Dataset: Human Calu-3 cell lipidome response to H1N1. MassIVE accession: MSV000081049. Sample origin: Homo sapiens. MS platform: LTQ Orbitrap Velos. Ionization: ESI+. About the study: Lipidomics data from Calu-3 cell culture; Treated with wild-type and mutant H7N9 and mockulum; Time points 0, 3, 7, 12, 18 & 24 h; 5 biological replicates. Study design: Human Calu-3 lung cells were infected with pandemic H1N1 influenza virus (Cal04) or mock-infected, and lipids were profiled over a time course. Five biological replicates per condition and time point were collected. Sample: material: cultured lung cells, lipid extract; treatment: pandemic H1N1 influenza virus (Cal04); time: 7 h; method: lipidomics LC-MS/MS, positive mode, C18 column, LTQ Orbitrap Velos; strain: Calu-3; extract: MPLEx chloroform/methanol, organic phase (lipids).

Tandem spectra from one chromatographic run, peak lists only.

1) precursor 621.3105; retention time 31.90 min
[565.2585,100]
[509.1949,16]
[591.4081,5]
[565.9423,4]
[363.1191,3]
[377.1502,2]
[453.1350,2]
[397.0508,1]
[603.0179,1]

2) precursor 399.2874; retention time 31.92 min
[299.1192,100]
[399.2923,88]
[381.2613,23]
[255.2487,15]
[199.1100,15]
[339.1917,13]
[363.3933,3]
[343.2745,3]
[340.1353,3]
[382.1768,3]
[301.3155,3]
[273.1902,2]
[323.1544,2]
[353.4328,2]
[371.1808,2]
[321.2179,2]
[357.4144,2]
[358.3376,2]
[313.9311,2]
[267.1301,1]
[311.1507,1]
[355.1166,1]
[368.9821,1]
[195.1024,1]
[336.1569,1]
[211.0617,1]
[229.1711,1]
[233.2527,1]

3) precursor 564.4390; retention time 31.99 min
[547.3996,100]
[509.2198,90]
[564.4460,59]
[546.2812,34]
[504.2488,17]
[346.1893,13]
[477.3304,13]
[505.2734,12]
[521.5201,9]
[479.1524,9]
[519.9131,8]
[397.2136,8]
[476.1450,8]
[371.1938,6]
[363.3284,6]
[529.4315,6]
[307.2407,6]
[453.1490,6]
[364.2358,5]
[503.4251,5]
[520.7169,5]
[487.2086,5]
[535.2101,5]
[506.0224,5]
[444.1859,4]
[523.9822,4]
[377.0353,4]
[184.0218,4]

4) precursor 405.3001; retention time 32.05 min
[247.0918,100]
[289.1534,91]
[387.3554,49]
[261.1053,44]
[141.1061,43]
[99.1378,35]
[275.1710,33]
[127.1381,29]
[307.1922,27]
[149.0500,25]
[113.1413,20]
[347.0905,17]
[363.8679,13]
[369.1604,12]
[265.1809,11]
[344.7990,11]
[388.2944,10]
[279.2086,9]
[377.4536,8]
[321.2444,7]
[293.2129,7]
[311.3502,6]
[362.2365,6]
[71.1049,6]
[362.9782,5]
[396.4184,5]
[348.1914,5]
[355.4414,5]

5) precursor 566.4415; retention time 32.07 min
[117.0099,100]
[104.1069,42]
[510.1890,38]
[184.0733,22]
[147.0206,22]
[364.1742,19]
[118.0127,15]
[454.1246,14]
[307.1100,14]
[480.1773,13]
[363.1711,13]
[536.2387,12]
[321.0273,12]
[308.1125,12]
[378.0953,11]
[105.1104,10]
[509.1839,9]
[165.0309,8]
[377.0875,7]
[275.1049,6]
[252.0553,6]
[460.1277,6]
[251.0460,6]
[397.4759,5]
[550.7178,5]
[116.9438,5]
[155.1166,5]
[153.9670,5]

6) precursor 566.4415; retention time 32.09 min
[369.3932,100]
[510.3056,80]
[548.2689,67]
[549.3652,66]
[505.8235,23]
[506.8535,22]
[530.3473,13]
[522.1213,11]
[531.3246,11]
[536.3427,10]
[508.3568,9]
[270.2700,8]
[454.1874,8]
[433.1216,8]
[509.2880,7]
[490.9632,7]
[522.9874,7]
[507.7086,7]
[448.8185,7]
[492.9558,7]
[324.3277,6]
[366.3560,6]
[480.9365,5]
[489.5474,5]
[484.9688,5]
[511.1218,5]
[462.2776,5]
[395.3244,5]

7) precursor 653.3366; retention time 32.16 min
[621.3508,100]
[565.2700,54]
[597.3199,33]
[447.1967,30]
[575.3834,18]
[557.3802,15]
[509.2780,11]
[527.3447,9]
[363.1632,9]
[541.2329,8]
[433.3887,7]
[178.9885,6]
[391.0834,6]
[489.3929,6]
[591.3659,5]
[419.2906,4]
[377.2420,4]
[635.0621,3]
[623.3735,3]
[148.9565,2]
[535.3652,2]
[485.1654,2]
[401.2281,2]
[545.4804,1]
[635.8931,1]
[369.2118,1]
[353.1585,1]
[307.1652,1]

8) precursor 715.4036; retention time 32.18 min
[659.3672,100]
[603.3098,10]

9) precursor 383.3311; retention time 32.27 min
[383.3352,100]
[365.2498,90]
[323.1134,20]
[271.2054,12]
[325.2358,11]
[339.1405,11]
[239.1538,9]
[341.2772,8]
[366.2535,8]
[189.2177,8]
[247.3014,7]
[175.1593,7]
[257.2376,5]
[301.2771,5]
[163.1368,5]
[309.2152,5]
[243.2387,4]
[177.1686,3]
[289.3057,3]
[327.3006,3]
[295.2426,3]
[203.1275,3]
[287.3079,3]
[171.0988,3]
[273.3011,3]
[179.1639,3]
[109.1149,3]
[313.2607,3]

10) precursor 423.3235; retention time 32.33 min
[405.2191,100]
[363.1738,31]
[406.1187,26]
[414.8658,19]
[364.0749,12]
[367.2896,11]
[382.3085,11]
[379.2770,8]
[387.3278,7]
[395.9387,6]
[380.0639,6]
[291.0658,6]
[297.1992,6]
[165.1639,5]
[364.9511,5]
[352.3432,5]
[370.7789,5]
[341.4111,5]
[205.2555,4]
[378.4124,4]
[338.3056,4]
[326.3548,4]
[359.4458,4]
[327.1479,3]
[323.3078,3]
[361.0032,3]
[282.8804,3]
[339.1408,3]

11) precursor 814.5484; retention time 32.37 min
[796.5156,100]
[184.0027,98]
[755.5461,52]
[797.7737,36]
[716.4596,29]
[629.5436,24]
[207.9244,24]
[727.3922,21]
[770.3373,20]
[728.8165,19]
[778.6372,19]
[435.2697,16]
[729.4374,15]
[607.6886,15]
[758.5651,15]
[714.4497,15]
[784.2115,12]
[480.2722,11]
[305.9254,11]
[620.4525,11]
[482.2646,9]
[644.3033,9]
[509.7682,9]
[478.5020,9]
[594.3439,9]
[548.1978,9]
[487.4437,8]
[786.6683,8]

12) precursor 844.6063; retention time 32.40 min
[826.6488,100]
[808.6980,38]
[659.6327,36]
[508.4407,30]
[184.0316,18]
[606.4304,7]
[784.4840,7]
[785.4857,5]
[519.3851,4]
[802.5833,4]
[393.1694,3]
[639.2719,3]
[215.0993,3]
[648.5117,3]
[769.7721,2]
[746.6782,2]
[510.4078,2]
[505.2356,2]
[501.4235,2]
[535.5654,2]
[715.6746,2]
[490.3619,2]
[704.4840,2]
[783.4434,2]
[649.7755,2]
[654.6606,2]
[819.1068,2]
[800.5175,2]

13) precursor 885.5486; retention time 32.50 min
[184.0728,100]
[341.3020,22]
[341.2487,19]
[285.2208,16]
[625.5161,9]
[798.5153,8]
[185.0787,8]
[105.0147,6]
[848.4360,6]
[828.1511,6]
[793.7899,6]
[456.1287,5]
[269.2814,5]
[115.1233,5]
[284.8764,5]
[460.1906,5]
[434.3172,5]
[441.8734,4]
[311.6864,4]

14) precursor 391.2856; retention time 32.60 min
[279.0917,100]
[148.9489,80]
[113.1046,25]
[261.0300,22]
[166.9855,16]
[71.0743,7]
[373.2055,2]
[278.1919,2]
[259.8221,1]
[250.9980,1]
[233.1598,1]
[289.1369,1]
[331.2169,1]

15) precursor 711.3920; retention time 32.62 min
[653.3774,100]
[693.0886,30]
[613.5342,30]
[651.1991,30]
[652.4213,20]
[591.6993,17]
[625.9952,15]
[693.7518,14]
[694.6121,13]
[664.9290,11]
[657.8479,11]
[595.2949,10]
[383.2463,9]
[682.3131,8]
[635.6516,7]
[555.8452,7]
[673.5557,7]
[654.4143,6]
[634.7402,6]
[608.4881,6]
[675.0101,5]
[567.4384,5]
[206.0184,5]
[510.5221,5]
[426.2247,5]
[675.9353,5]
[702.9783,5]
[685.3602,5]

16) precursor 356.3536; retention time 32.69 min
[356.3518,100]
[316.8575,88]
[286.0093,37]
[339.3257,36]
[267.9672,35]
[326.8523,17]
[285.0090,16]
[287.0066,14]
[338.3413,10]
[332.9169,10]
[298.8496,5]
[268.0005,5]
[227.9261,4]
[95.0855,3]
[103.0753,3]
[340.0367,3]
[109.1007,3]
[227.8685,2]
[209.9114,2]
[120.8375,2]
[252.9991,2]
[271.1642,2]
[195.0794,2]

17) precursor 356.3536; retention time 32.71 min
[339.3013,100]
[338.1560,34]
[312.0064,14]
[267.9757,11]
[296.1574,8]
[300.1730,5]
[269.0468,5]
[324.0633,4]
[267.1676,3]
[313.0273,3]
[340.1297,3]
[254.1859,3]
[270.1953,2]
[123.1295,2]
[233.1709,2]
[320.0401,2]
[299.1831,2]
[103.1103,2]
[176.1157,2]
[202.9811,2]
[342.1796,2]
[154.0753,2]
[161.1848,2]
[276.7648,2]
[295.3198,2]
[223.1107,2]
[189.0658,1]
[252.8401,1]

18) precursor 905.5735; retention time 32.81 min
[887.4730,100]
[888.5669,69]
[645.5704,65]
[869.7410,37]
[846.6224,31]
[877.4001,28]
[862.7914,28]
[623.5688,25]
[849.6301,24]
[817.6322,20]
[818.6038,19]
[549.1133,19]
[785.5100,18]
[843.6650,16]
[861.6732,16]
[825.3163,15]
[843.0342,15]
[845.6945,14]
[820.4983,13]
[624.3109,13]
[604.6125,12]
[831.9219,12]
[815.2627,12]
[681.7375,11]
[873.5780,11]
[655.5641,10]
[900.4673,10]
[663.5452,9]

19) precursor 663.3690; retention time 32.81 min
[495.2653,100]
[439.2020,39]
[605.3123,36]
[184.0728,20]
[551.3297,17]
[399.1442,13]
[269.1291,9]
[527.2989,9]
[511.1168,8]
[160.9974,7]
[510.0146,7]
[312.2122,6]
[447.4971,6]
[111.1132,6]
[168.2066,5]
[203.2353,5]
[108.1117,5]

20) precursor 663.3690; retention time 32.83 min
[607.3973,100]
[605.2786,79]
[645.2360,27]
[551.4856,13]
[603.2596,11]
[618.8185,7]
[600.8120,7]
[645.8781,6]
[184.0071,6]
[527.3162,6]
[586.9702,5]
[495.4777,5]
[543.9009,5]
[627.0918,5]
[606.1754,5]
[589.3208,4]
[619.6120,4]
[621.2518,4]
[361.3599,3]
[349.0876,3]
[574.4346,3]
[491.5104,3]
[652.1000,3]
[265.1064,3]
[649.1172,3]
[543.1122,2]
[355.2678,2]
[450.3686,2]

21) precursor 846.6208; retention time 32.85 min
[828.6515,100]
[661.7452,78]
[787.4255,64]
[759.4048,19]
[829.5276,12]
[802.6737,11]
[688.8281,10]
[729.1310,10]
[672.7374,9]
[810.5094,9]
[605.6484,8]
[510.5412,7]
[819.2681,6]
[562.3062,6]
[811.6239,6]
[745.8728,6]
[564.4023,6]
[586.5650,5]
[639.7031,5]
[814.6034,5]
[490.7363,5]
[619.2179,5]
[749.9042,5]
[756.6603,5]
[837.8206,5]
[803.6478,5]
[607.4958,4]
[765.3080,4]

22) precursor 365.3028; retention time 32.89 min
[347.2235,100]
[305.1831,40]
[329.2695,23]
[348.0071,19]
[319.3631,16]
[323.1057,12]
[307.0583,12]
[333.3358,9]
[193.2452,8]
[324.0846,8]
[305.9835,8]
[277.1501,8]
[195.1190,8]
[263.1568,7]
[356.3336,7]
[291.3541,7]
[267.0758,7]
[197.1602,6]
[321.8871,6]
[301.8338,6]
[330.1310,6]
[309.3456,6]
[191.0341,5]
[282.8674,5]
[321.1529,5]
[337.2403,5]
[249.1497,4]
[217.1274,4]

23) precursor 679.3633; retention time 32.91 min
[621.3445,100]
[662.5760,67]
[661.5107,50]
[619.9777,17]
[184.1157,14]
[593.5149,14]
[607.5157,10]
[635.1493,10]
[623.2949,10]
[618.9417,10]
[643.5360,10]
[549.4834,9]
[624.0370,9]
[507.5905,9]
[534.1987,9]
[521.3865,8]
[670.2639,7]
[594.9333,7]
[581.3049,7]
[267.0312,7]
[533.1447,7]
[638.4611,7]
[366.3609,7]
[636.2226,7]
[373.0309,7]
[594.2586,7]
[650.0566,6]
[564.2230,6]

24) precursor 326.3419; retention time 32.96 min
[326.3415,100]
[266.9881,64]
[224.9783,31]
[266.0052,24]
[233.0356,19]
[153.0696,8]
[251.0459,7]
[98.9844,6]
[229.1002,6]
[223.9844,4]
[164.9210,4]
[299.1809,4]
[171.0805,3]
[95.0856,3]
[280.8101,3]
[267.9927,3]
[227.9241,2]
[228.0927,2]
[215.0705,2]
[169.1700,2]
[178.0712,2]
[290.3511,2]
[319.3758,2]
[151.8151,2]
[314.9099,2]
[192.1080,2]
[193.1787,1]
[284.8948,1]

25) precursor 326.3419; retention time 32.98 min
[308.2256,100]
[266.0485,68]
[309.2112,59]
[267.1398,41]
[183.1353,31]
[284.1393,17]
[250.9657,17]
[254.2571,16]
[268.1670,16]
[282.1020,14]
[290.2305,13]
[240.9161,12]
[138.0886,10]
[283.0244,8]
[223.0883,8]
[280.1254,8]
[240.2872,7]
[253.2528,7]
[281.2271,7]
[228.2766,6]
[176.1609,6]
[222.0023,6]
[273.0815,6]
[194.2152,6]
[284.9184,6]
[209.0230,5]
[318.3528,5]
[298.9327,5]

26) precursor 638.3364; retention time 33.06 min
[583.3243,100]
[622.2772,57]
[582.2966,23]
[554.1537,17]
[621.5856,15]
[433.1541,12]
[576.2693,7]
[593.1550,7]
[401.3065,6]
[397.3718,6]
[579.4604,6]
[383.0177,6]
[567.7614,6]
[523.3522,6]
[492.5350,6]
[495.3954,5]
[557.2759,4]
[525.3218,4]
[451.5193,4]
[594.9200,4]
[581.3990,4]
[543.5223,4]
[491.2904,4]
[311.3004,4]
[616.7875,4]
[534.5950,4]
[608.1948,4]
[511.1943,4]

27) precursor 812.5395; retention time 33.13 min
[207.9434,100]
[725.5648,86]
[605.6238,80]
[714.5823,59]
[627.6357,48]
[794.4800,45]
[753.5692,22]
[454.3873,14]
[756.3684,14]
[795.7922,13]
[803.9766,9]
[726.5232,8]
[692.5952,7]
[782.4155,7]
[671.5532,7]
[651.2599,7]
[683.3336,7]
[784.4192,6]
[528.1667,6]
[689.8884,6]
[629.2915,6]
[749.2432,5]
[456.1214,5]
[630.4498,5]
[769.5046,5]
[521.9577,4]
[184.0991,4]
[526.3153,4]

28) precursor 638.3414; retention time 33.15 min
[582.2462,100]
[621.3082,38]
[526.1836,32]
[581.2352,12]
[169.0567,6]
[393.0815,6]
[121.0866,6]
[489.5631,5]
[494.5454,5]
[119.1238,5]
[132.9263,5]
[212.8326,5]
[604.5254,5]
[235.2027,5]
[91.8636,4]

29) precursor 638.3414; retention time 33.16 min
[582.3953,100]
[581.7084,18]
[553.3084,4]
[428.3148,4]
[590.1579,3]
[207.1167,3]
[525.2336,2]
[382.2432,2]
[583.5676,2]
[367.1174,1]

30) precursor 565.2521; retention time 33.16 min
[509.1852,100]
[223.0517,79]
[279.1145,73]
[453.1225,62]
[271.2056,53]
[565.2472,46]
[215.1429,40]
[335.1772,26]
[377.0913,15]
[159.0804,15]
[397.0597,14]
[213.1636,10]
[243.1743,10]
[297.1248,10]
[241.0623,9]
[104.1071,8]
[193.0411,8]
[175.0154,4]
[231.0780,4]
[197.1323,4]
[205.0412,3]
[321.0291,3]
[121.1012,3]
[424.3861,3]
[147.1169,3]
[281.1301,3]
[241.1947,3]
[187.1117,3]
